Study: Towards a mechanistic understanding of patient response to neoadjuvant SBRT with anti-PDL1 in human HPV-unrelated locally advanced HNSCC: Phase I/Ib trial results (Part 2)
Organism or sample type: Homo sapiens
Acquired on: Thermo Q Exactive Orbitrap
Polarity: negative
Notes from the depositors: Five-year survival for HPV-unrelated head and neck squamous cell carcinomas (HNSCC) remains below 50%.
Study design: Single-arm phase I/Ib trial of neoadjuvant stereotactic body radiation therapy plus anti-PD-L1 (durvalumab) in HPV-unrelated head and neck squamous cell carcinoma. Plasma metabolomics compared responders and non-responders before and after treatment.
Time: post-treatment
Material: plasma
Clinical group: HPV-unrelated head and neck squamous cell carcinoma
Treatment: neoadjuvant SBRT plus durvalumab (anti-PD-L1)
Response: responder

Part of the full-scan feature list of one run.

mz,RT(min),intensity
233.061,1.73,3.3e6
353.067,1.73,3.1e6
168.011,1.73,1.6e6
178.043,1.73,1.3e6
309.077,1.73,1.3e6
133.039,1.73,1.0e6
163.032,1.73,1.0e6
121.028,1.73,9.1e5
205.055,1.73,7.0e5
389.044,1.73,6.1e5
130.973,1.73,5.8e5
146.968,1.73,5.4e5
263.104,1.73,3.9e5
226.017,1.73,3.6e5
137.017,1.73,3.5e5
285.071,1.73,2.6e5
321.041,1.73,4.0e7
331.140,1.73,1.3e7
277.051,1.73,1.1e7
165.065,1.73,1.8e6
203.082,1.73,1.8e6
488.999,1.73,6.8e5
409.033,1.73,5.8e5
172.990,1.73,4.3e5
521.010,1.73,4.3e5
174.042,1.73,4.1e5
91.029,1.73,4.0e5
237.033,1.73,3.5e5
707.137,1.73,3.1e5
165.012,1.73,3.1e5
203.092,1.73,2.4e5
212.002,1.74,3.4e6
83.024,1.74,2.5e6
685.154,1.74,1.9e6
224.061,1.74,1.6e6
179.056,1.74,1.5e6
103.013,1.74,1.3e6
261.134,1.74,1.1e6
312.823,1.74,9.5e5
229.035,1.74,9.2e5
215.128,1.74,8.5e5
99.018,1.74,6.5e5
109.039,1.74,5.4e5
238.077,1.74,5.2e5
369.155,1.74,4.6e5
81.033,1.74,4.5e5
86.023,1.74,3.7e5
97.039,1.74,3.7e5
82.028,1.74,3.7e5
317.114,1.74,3.2e5
188.951,1.74,3.1e5
124.050,1.74,2.9e5
687.150,1.74,2.8e5
262.620,1.74,2.7e5
359.171,1.74,2.2e7
179.081,1.74,3.7e6
230.997,1.74,1.6e6
263.628,1.74,1.1e6
385.169,1.74,6.8e5
311.666,1.74,5.9e5
173.117,1.74,4.9e5
178.066,1.74,4.6e5
381.153,1.74,4.5e5
203.001,1.74,4.1e5
256.155,1.74,3.5e5
641.037,1.74,2.5e5
187.006,1.75,6.1e7
168.988,1.75,9.7e5
254.623,1.75,9.3e5
107.048,1.75,5.9e5
212.979,1.75,4.8e5
188.006,1.75,3.8e5
270.171,1.75,2.7e5
309.101,1.75,1.0e6
157.086,1.75,4.5e5
383.153,1.76,1.1e6
255.630,1.76,8.1e5
203.128,1.76,7.1e5
353.160,1.76,2.0e7
171.102,1.76,1.1e6
116.927,1.76,1.0e6
177.127,1.76,4.1e5
206.942,1.76,3.8e5
245.049,1.76,3.7e5
299.111,1.77,1.5e6
115.075,1.77,7.8e5
127.039,1.77,3.8e5
231.123,1.78,2.3e8
463.255,1.78,4.0e6
273.080,1.78,2.1e6
471.208,1.78,1.4e6
485.236,1.78,1.2e6
267.100,1.78,8.6e5
71.048,1.78,5.0e5
81.033,1.78,4.4e5
547.207,1.78,3.2e5
289.082,1.78,3.1e5
733.332,1.78,2.9e5
361.081,1.78,7.6e5
375.097,1.78,4.2e5
246.950,1.79,4.0e7
202.987,1.79,1.6e6
217.002,1.79,1.3e6
567.317,1.79,8.2e5
159.102,1.79,5.5e5
243.123,1.79,5.4e5
211.024,1.79,5.2e5
221.081,1.79,4.6e5
283.155,1.79,2.5e5
188.971,1.79,1.6e6
174.955,1.79,1.4e6
214.144,1.79,4.6e5
141.091,1.79,2.6e5
185.117,1.80,5.9e5
367.158,1.81,7.1e5
239.077,1.81,6.5e6
179.081,1.81,5.8e6
285.083,1.81,3.5e6
299.099,1.81,2.0e6
207.102,1.81,7.8e5
275.054,1.81,7.7e5
299.044,1.81,5.6e5
240.077,1.81,5.0e5
443.123,1.81,3.4e5
359.171,1.82,5.0e7
381.153,1.82,9.6e5
134.893,1.82,3.4e5
245.139,1.82,3.4e5
448.307,1.83,3.3e5
228.160,1.84,5.9e5
389.182,1.85,8.5e5
173.117,1.85,5.7e5
229.144,1.87,4.8e5
241.144,1.87,3.3e5
182.988,1.87,2.8e5
540.330,1.88,7.1e5
144.044,1.88,6.8e5
554.346,1.88,4.5e5
242.176,1.88,6.7e6
221.121,1.88,2.1e6
207.105,1.88,5.7e5
568.362,1.88,3.7e5
582.378,1.88,2.7e5
417.213,1.91,2.6e6
277.184,1.92,5.7e5
265.148,1.92,2.4e6
545.260,1.92,1.1e6
297.153,1.92,6.0e5
273.171,1.92,3.9e5
187.133,1.92,3.4e5
201.113,1.93,3.0e5
243.160,1.94,1.1e6
401.218,1.94,4.1e5
291.200,1.94,2.7e5
311.169,1.95,1.1e6
267.124,1.96,7.6e5
554.346,1.96,3.6e6
540.330,1.96,3.1e6
329.233,1.96,7.1e5
325.184,1.97,1.6e6
293.179,1.97,3.1e5
165.091,1.98,5.2e5
573.291,1.99,9.6e5
339.200,1.99,4.6e5
580.362,2.01,7.3e5
293.176,2.01,5.9e5
566.346,2.01,5.6e5
157.122,2.13,7.7e5
100.998,2.15,8.6e5
136.014,2.18,2.8e5
124.014,2.19,1.5e6
93.008,2.19,1.5e6
118.003,2.19,8.3e5
66.008,2.19,6.0e5
123.030,2.19,4.0e5
163.025,2.19,3.9e5
136.050,2.19,2.6e5
147.030,2.20,2.3e6
157.051,2.20,1.0e6
134.035,2.20,9.9e5
159.030,2.20,9.7e5
161.046,2.20,6.5e5
158.046,2.20,5.9e5
173.046,2.20,4.9e5
135.030,2.20,4.2e5
119.024,2.20,3.8e5
146.046,2.20,3.6e5
188.057,2.20,3.3e5
198.041,2.20,3.3e5
142.040,2.20,3.0e5
200.057,2.20,2.6e5
148.050,2.20,2.6e5
157.014,2.20,2.5e5
141.019,2.21,1.4e6
170.046,2.21,9.9e5
145.014,2.21,9.3e5
156.030,2.21,7.4e5
155.035,2.21,7.2e5
132.019,2.21,6.2e5
144.019,2.21,5.8e5
